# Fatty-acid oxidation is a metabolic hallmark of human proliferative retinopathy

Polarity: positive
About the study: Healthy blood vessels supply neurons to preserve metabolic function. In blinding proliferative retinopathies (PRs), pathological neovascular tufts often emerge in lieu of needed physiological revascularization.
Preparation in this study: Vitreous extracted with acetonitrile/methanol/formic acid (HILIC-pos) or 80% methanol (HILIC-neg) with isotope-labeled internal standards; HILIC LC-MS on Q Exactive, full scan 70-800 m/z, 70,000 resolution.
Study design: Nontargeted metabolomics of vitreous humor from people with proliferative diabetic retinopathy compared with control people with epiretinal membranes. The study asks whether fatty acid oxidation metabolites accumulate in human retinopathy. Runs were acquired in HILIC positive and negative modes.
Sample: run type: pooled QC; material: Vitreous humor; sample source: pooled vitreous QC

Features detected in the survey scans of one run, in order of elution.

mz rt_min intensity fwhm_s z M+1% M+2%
283.176 1.67 1.4e5 87 - - -
141.111 1.67 1.4e5 3 - - -
301.059 1.67 1.4e5 7 - - -
409.184 1.67 1.3e5 4 - - -
113.133 1.67 1.2e5 4 - - -
159.325 1.67 1.1e5 4 - - -
431.180 1.67 1.0e5 4 - - -
92.774 1.67 1.0e5 3 - - -
537.151 1.68 8.1e5 4 1 20 27
569.231 1.68 8.0e5 6 1 51 -
322.078 1.68 7.4e5 8 - - -
659.289 1.68 5.0e5 6 1 35 -
72.702 1.68 4.9e5 4 - - -
315.094 1.68 2.1e5 6 - - -
132.817 1.68 2.0e5 5 - - -
494.174 1.68 1.8e5 4 - - -
595.139 1.68 1.4e5 3 - - -
308.026 1.68 1.3e5 5 - - -
72.814 1.68 1.2e5 4 - - -
235.149 1.69 1.3e6 5 1 21 -
299.062 1.69 1.3e6 7 - - -
248.059 1.69 6.4e5 7 - - -
419.316 1.69 4.7e5 5 1 24 -
583.387 1.69 4.1e5 4 1 35 -
371.316 1.69 3.4e5 5 1 28 -
253.159 1.69 2.9e5 5 - - -
399.209 1.69 2.8e5 3 - - -
604.365 1.69 1.8e5 4 - - -
264.091 1.69 1.7e5 5 - - -
237.164 1.69 1.7e5 6 - - -
168.055 1.69 1.4e5 3 - - -
323.078 1.69 1.3e5 6 - - -
675.263 1.69 1.3e5 4 - - -
539.257 1.69 1.3e5 4 - - -
357.074 1.69 1.2e5 6 - - -
663.318 1.69 1.2e5 3 - - -
224.064 1.70 1.6e6 6 - - -
363.254 1.70 1.3e6 5 1 23 -
85.076 1.70 1.3e6 3 - - -
82.053 1.70 1.1e6 5 - - -
281.052 1.70 1.1e6 8 1 8 15
123.079 1.70 1.1e6 5 - - -
298.083 1.70 1.0e6 5 1 9 11
377.230 1.70 6.5e5 4 1 16 -
553.257 1.70 4.1e5 4 1 35 -
150.045 1.70 3.9e5 4 - - -
480.158 1.70 3.2e5 3 - - -
177.040 1.70 2.9e5 5 - - -
581.244 1.70 2.8e5 5 - - -
191.071 1.70 2.5e5 4 - - -
300.062 1.70 2.3e5 7 - - -
473.319 1.70 2.1e5 3 - - -
374.103 1.70 2.0e5 6 - - -
409.202 1.70 1.7e5 4 - - -
513.265 1.70 1.7e5 4 - - -
377.269 1.70 1.5e5 3 - - -
584.253 1.70 1.2e5 4 - - -
474.380 1.70 1.0e5 5 - - -
324.075 1.70 9.7e4 3 - - -
259.191 1.71 1.3e6 5 1 18 -
420.333 1.71 1.1e6 4 1 21 -
167.056 1.71 1.0e6 4 - - -
241.180 1.71 8.3e5 5 1 17 -
332.280 1.71 4.1e5 4 - - -
313.274 1.71 3.2e5 5 - - -
564.297 1.71 3.1e5 5 - - -
503.257 1.71 2.9e5 4 - - -
329.160 1.71 2.6e5 4 - - -
71.086 1.71 2.2e5 7 - - -
282.051 1.71 2.1e5 7 - - -
395.389 1.71 1.3e5 4 - - -
505.088 1.71 1.2e5 4 - - -
203.128 1.71 1.1e5 4 - - -
389.113 1.72 3.6e5 5 - - -
547.270 1.72 3.5e5 5 1 43 -
788.289 1.72 3.4e5 4 1 43 -
577.484 1.72 2.0e5 4 - - -
247.133 1.72 2.0e5 15 - - -
403.306 1.72 1.8e5 5 - - -
99.117 1.72 1.2e5 6 - - -
437.437 1.72 1.1e5 3 - - -
172.116 1.72 1.4e6 6 1 9 -
413.197 1.72 5.8e5 10 - - -
403.234 1.72 4.1e5 5 - - -
462.211 1.72 2.2e5 4 - - -
469.390 1.72 1.9e5 4 - - -
204.087 1.72 1.6e5 9 - - -
585.272 1.73 1.1e6 4 1 34 -
556.277 1.73 1.0e6 4 1 32 -
299.140 1.73 7.2e5 4 - - -
584.264 1.73 5.8e5 5 - - -
304.249 1.73 3.7e5 5 - - -
353.342 1.73 3.2e5 4 - - -
361.223 1.73 2.8e5 4 - - -
512.287 1.73 2.2e5 4 - - -
381.337 1.73 1.9e5 4 - - -
441.228 1.73 1.5e5 4 - - -
495.405 1.73 1.2e5 3 - - -
604.407 1.73 1.2e5 2 - - -
423.384 1.73 1.2e5 3 - - -
325.311 1.73 1.1e5 3 - - -
395.207 1.74 1.6e6 6 1 23 -
223.097 1.74 1.4e6 4 1 14 -
190.050 1.74 1.2e6 4 1 12 -
251.047 1.74 9.6e5 4 1 14 -
467.229 1.74 8.7e5 4 1 25 -
489.213 1.74 8.2e5 4 1 25 -
668.256 1.74 5.1e5 4 1 38 -
313.144 1.74 2.7e5 3 - - -
293.175 1.74 2.7e5 12 - - -
475.298 1.74 2.2e5 3 - - -
546.235 1.74 2.2e5 4 - - -
596.235 1.74 2.1e5 3 - - -
337.144 1.74 1.7e5 3 - - -
511.195 1.74 1.7e5 4 - - -
505.185 1.74 1.7e5 4 - - -
427.212 1.74 1.5e5 3 - - -
317.116 1.74 1.4e5 4 - - -
439.379 1.74 1.3e5 4 - - -
185.081 1.74 1.2e5 3 - - -
239.237 1.74 1.1e5 4 - - -
171.138 1.75 1.0e6 6 1 12 -
299.259 1.75 9.0e5 4 1 22 -
281.248 1.75 7.7e5 5 1 26 -
414.228 1.75 7.0e5 4 - - -
311.295 1.75 6.0e5 4 1 19 -
301.142 1.75 5.5e5 4 - - -
287.222 1.75 5.5e5 4 - - -
283.264 1.75 4.3e5 5 - - -
343.155 1.75 4.0e5 4 - - -
327.079 1.75 4.0e5 4 - - -
289.238 1.75 3.5e5 4 - - -
285.243 1.75 2.7e5 4 - - -
353.139 1.75 2.6e5 4 - - -
121.029 1.75 2.5e5 4 - - -
105.034 1.75 2.5e5 5 - - -
297.280 1.75 2.5e5 5 - - -
143.071 1.75 2.3e5 4 - - -
294.207 1.75 2.2e5 3 - - -
521.421 1.75 2.1e5 5 - - -
309.280 1.75 1.8e5 7 - - -
265.253 1.75 1.7e5 7 - - -
323.295 1.75 1.4e5 4 - - -
441.322 1.75 1.3e5 4 - - -
285.222 1.75 1.3e5 4 - - -
251.237 1.75 1.3e5 2 - - -
351.290 1.75 1.2e5 4 - - -
267.269 1.75 1.1e5 5 - - -
519.406 1.75 1.1e5 3 - - -
155.143 1.75 1.0e5 4 - - -
321.167 1.76 1.2e6 4 1 15 -
378.213 1.76 5.7e5 6 1 17 -
504.281 1.76 4.9e5 5 1 27 -
253.217 1.76 4.0e5 6 - - -
263.238 1.76 3.7e5 6 - - -
156.139 1.76 3.3e5 6 - - -
344.280 1.76 3.1e5 3 - - -
339.290 1.76 2.9e5 5 - - -
405.160 1.76 2.5e5 3 - - -
271.227 1.76 2.4e5 5 - - -
397.332 1.76 2.1e5 3 - - -
293.248 1.76 1.7e5 5 - - -
562.324 1.76 1.7e5 4 - - -
637.342 1.76 1.6e5 4 - - -
88.022 1.76 1.6e5 10 - - -
295.264 1.76 1.5e5 4 - - -
528.224 1.76 1.4e5 2 - - -
414.200 1.76 1.4e5 8 - - -
407.317 1.76 1.3e5 4 - - -
365.306 1.76 1.1e5 4 - - -
471.275 1.76 1.1e5 3 - - -
421.368 1.76 1.1e5 4 - - -
116.053 1.77 8.7e5 6 - - -
446.239 1.77 5.3e5 5 - - -
249.113 1.77 5.2e5 5 - - -
553.391 1.77 3.5e5 4 1 35 -
273.222 1.77 2.8e5 7 - - -
185.154 1.77 1.6e5 8 - - -
254.212 1.77 1.2e5 4 - - -
269.248 1.78 1.3e6 4 1 17 -
442.172 1.78 1.0e6 4 1 23 -
578.261 1.78 6.6e5 5 1 29 -
279.232 1.78 5.9e5 8 - - -
281.103 1.78 5.3e5 5 - - -
149.060 1.78 4.8e5 5 - - -
287.237 1.78 3.8e5 5 - - -
241.217 1.78 3.5e5 5 - - -
443.208 1.78 3.5e5 5 - - -
331.147 1.78 3.2e5 5 - - -
255.232 1.78 3.1e5 5 - - -
207.175 1.78 3.1e5 9 - - -
267.232 1.78 3.0e5 6 - - -
734.278 1.78 2.6e5 4 - - -
239.201 1.78 2.5e5 8 - - -
305.248 1.78 2.2e5 8 - - -
235.206 1.78 1.8e5 8 - - -
518.261 1.78 1.7e5 3 - - -
325.274 1.78 1.5e5 5 - - -
193.196 1.78 1.3e5 5 - - -
400.307 1.79 8.9e5 4 1 26 -
123.079 1.79 8.5e5 4 - - -
297.243 1.79 7.1e5 6 - - -
167.034 1.79 7.1e5 4 - - -
362.218 1.79 4.6e5 5 - - -
307.264 1.79 2.6e5 5 - - -
583.216 1.79 2.1e5 3 - - -
252.160 1.79 2.0e5 3 - - -
291.233 1.79 1.9e5 8 - - -
225.091 1.79 1.9e5 3 - - -
223.206 1.79 1.6e5 6 - - -
97.101 1.79 1.4e5 11 - - -
385.296 1.79 1.2e5 2 - - -
369.352 1.79 7.8e5 4 1 32 -
261.113 1.79 6.2e5 4 - - -
341.197 1.79 6.2e5 8 1 21 -
309.113 1.79 5.5e5 4 - - -
270.280 1.79 5.2e5 4 - - -
430.244 1.79 4.7e5 4 - - -
614.246 1.79 4.6e5 4 - - -
502.266 1.79 4.4e5 7 1 33 -
281.175 1.79 4.1e5 8 - - -
265.217 1.79 3.3e5 8 - - -
597.219 1.79 3.0e5 3 - - -
399.194 1.79 2.9e5 4 - - -
137.133 1.79 2.8e5 13 - - -
355.285 1.79 2.7e5 5 - - -
323.259 1.79 2.5e5 5 - - -
269.212 1.79 2.5e5 9 - - -
425.145 1.79 2.5e5 3 - - -
213.185 1.79 2.0e5 10 - - -
485.240 1.79 1.8e5 3 - - -
383.280 1.79 1.8e5 5 - - -
249.222 1.79 1.6e5 6 - - -
177.055 1.79 1.6e5 3 - - -
237.222 1.79 1.4e5 7 - - -
195.175 1.79 1.4e5 5 - - -
173.081 1.79 1.3e5 7 - - -
160.023 1.79 1.3e5 8 - - -
301.217 1.79 1.2e5 6 - - -
179.180 1.79 1.0e5 3 - - -
113.060 1.80 1.4e6 10 - - -
295.227 1.80 1.3e6 5 1 20 -
502.245 1.80 1.2e6 4 1 35 -
289.217 1.80 6.9e5 4 - - -
330.265 1.80 6.8e5 4 - - -
333.076 1.80 4.9e5 3 - - -
435.202 1.80 4.1e5 4 - - -
245.175 1.80 3.9e5 3 - - -
316.213 1.80 3.8e5 5 - - -
194.118 1.80 3.6e5 3 - - -
151.148 1.80 3.5e5 8 - - -
271.206 1.80 3.4e5 6 - - -
324.196 1.80 3.3e5 3 - - -
225.185 1.80 3.2e5 7 - - -
251.201 1.80 3.1e5 11 - - -
285.207 1.80 2.7e5 6 - - -
165.164 1.80 2.5e5 6 - - -
492.224 1.80 2.5e5 3 - - -
233.118 1.80 2.4e5 6 - - -
337.274 1.80 2.4e5 7 - - -
361.238 1.80 2.1e5 7 - - -
177.164 1.80 1.7e5 9 - - -
199.112 1.80 1.4e5 4 - - -
313.238 1.81 7.2e5 4 1 20 -
267.196 1.81 7.2e5 7 1 19 28
227.201 1.81 7.1e5 5 - - -
277.217 1.81 5.5e5 5 - - -
225.113 1.81 5.5e5 9 - - -
191.180 1.81 4.0e5 8 - - -
287.201 1.81 2.8e5 7 - - -
435.297 1.81 2.6e5 3 - - -
293.212 1.81 2.5e5 7 - - -
346.223 1.81 2.5e5 4 - - -
275.238 1.81 2.1e5 7 - - -
203.143 1.81 1.9e5 9 - - -
157.123 1.81 1.8e5 9 - - -
283.079 1.81 1.7e5 3 - - -
337.238 1.81 1.6e5 6 - - -
335.259 1.81 1.6e5 5 - - -
299.222 1.81 1.6e5 3 - - -
289.253 1.81 1.6e5 6 - - -
205.195 1.81 1.5e5 6 - - -
339.254 1.81 1.4e5 3 - - -
189.164 1.81 1.4e5 5 - - -
157.050 1.82 1.0e6 4 - - -
203.092 1.82 9.9e5 4 - - -
277.129 1.82 9.8e5 4 - - -
251.128 1.82 9.3e5 4 - - -
180.102 1.82 5.7e5 3 - - -
301.202 1.82 4.3e5 4 - - -
165.128 1.82 3.7e5 9 - - -
255.196 1.82 3.4e5 5 - - -
209.190 1.82 3.3e5 7 - - -
265.181 1.82 3.0e5 10 - - -
281.212 1.82 2.9e5 5 - - -
304.176 1.82 2.8e5 8 - - -
323.185 1.82 2.7e5 6 - - -
568.428 1.82 2.2e5 2 - - -
351.254 1.82 2.1e5 4 - - -
337.202 1.82 1.8e5 7 - - -
157.102 1.82 1.6e5 5 - - -
275.201 1.82 1.6e5 8 - - -
115.039 1.82 1.5e5 3 - - -
307.191 1.82 1.4e5 13 - - -
415.316 1.82 1.3e5 3 - - -
219.196 1.83 1.6e6 4 1 13 16
305.212 1.83 1.3e6 4 1 25 -
324.138 1.83 1.0e6 4 1 28 -
341.233 1.83 7.2e5 4 1 25 -
322.181 1.83 7.1e5 4 - - -
273.186 1.83 6.9e5 8 - - -
359.199 1.83 6.6e5 4 - - -
221.154 1.83 6.4e5 7 - - -
415.186 1.83 5.8e5 7 1 29 -
386.291 1.83 4.5e5 5 - - -
363.215 1.83 4.3e5 3 - - -
223.170 1.83 4.1e5 8 - - -
199.133 1.83 3.9e5 5 - - -
415.241 1.83 3.5e5 10 - - -
127.112 1.83 3.5e5 13 - - -
283.191 1.83 3.3e5 8 - - -
143.107 1.83 3.0e5 12 - - -
263.201 1.83 2.9e5 8 - - -
371.199 1.83 2.7e5 3 - - -
553.188 1.83 2.7e5 4 - - -
175.148 1.83 2.6e5 4 - - -
361.196 1.83 2.5e5 3 - - -
233.154 1.83 2.5e5 8 - - -
379.189 1.83 2.3e5 2 - - -
255.175 1.83 1.9e5 3 - - -
360.239 1.83 1.9e5 5 - - -
284.142 1.83 1.5e5 3 - - -
319.227 1.83 1.5e5 7 - - -
296.122 1.84 1.1e6 12 - - -
334.187 1.84 9.7e5 6 - - -
415.235 1.84 7.7e5 10 - - -
127.039 1.84 7.1e5 9 - - -
449.149 1.84 6.7e5 4 1 23 -
235.170 1.84 5.9e5 8 - - -
299.113 1.84 3.9e5 4 - - -
416.197 1.84 3.5e5 5 - - -
249.149 1.84 3.0e5 6 - - -
219.138 1.84 2.9e5 8 - - -
145.101 1.84 2.9e5 13 - - -
236.223 1.84 2.9e5 3 - - -
329.006 1.84 2.7e5 5 - - -
321.243 1.84 2.6e5 8 - - -
377.209 1.84 2.5e5 4 - - -
159.117 1.84 2.5e5 9 - - -
173.096 1.84 2.5e5 13 - - -
145.050 1.84 2.4e5 4 - - -
376.197 1.84 2.1e5 8 - - -
371.134 1.84 2.1e5 3 - - -
125.091 1.84 1.7e5 11 - - -
185.096 1.84 1.7e5 6 - - -
402.250 1.84 1.5e5 9 - - -
233.191 1.84 1.4e5 10 - - -
418.220 1.85 1.6e6 11 1 12 -
478.206 1.85 8.6e5 4 1 38 -
277.108 1.85 8.0e5 11 - - -
299.150 1.85 6.5e5 12 - - -
227.092 1.85 5.8e5 5 - - -
309.207 1.85 5.4e5 7 - - -
416.227 1.85 4.5e5 7 - - -
388.161 1.85 4.2e5 3 - - -
119.088 1.85 4.0e5 10 - - -
311.222 1.85 3.7e5 5 - - -
301.165 1.85 3.5e5 8 - - -
197.154 1.85 3.4e5 9 - - -
360.202 1.85 3.3e5 7 - - -
263.165 1.85 3.0e5 9 - - -
161.133 1.85 2.9e5 7 - - -
115.054 1.85 2.7e5 6 - - -
327.009 1.85 2.6e5 4 - - -
353.124 1.85 2.4e5 6 - - -
277.181 1.85 2.1e5 10 - - -
277.144 1.85 1.9e5 4 - - -
303.232 1.85 1.8e5 9 - - -
454.193 1.85 1.7e5 5 - - -
508.437 1.85 1.5e5 3 - - -
279.123 1.85 1.3e6 12 1 29 -
253.180 1.85 7.1e5 8 - - -
117.070 1.85 4.4e5 9 - - -
416.175 1.85 4.2e5 12 - - -
295.191 1.85 3.2e5 5 - - -
147.117 1.85 3.1e5 9 - - -
374.218 1.85 3.0e5 6 - - -
243.160 1.85 2.8e5 6 - - -
302.197 1.85 2.6e5 5 - - -
166.087 1.85 2.5e5 2 - - -
297.207 1.85 2.1e5 7 - - -
336.202 1.85 2.1e5 3 - - -
283.143 1.85 2.0e5 5 - - -
408.224 1.85 1.9e5 5 - - -
332.207 1.85 1.9e5 6 - - -
251.144 1.85 1.9e5 7 - - -
97.029 1.85 1.9e5 6 - - -
217.123 1.85 1.9e5 7 - - -
309.170 1.85 1.7e5 7 - - -
434.239 1.85 1.7e5 6 - - -
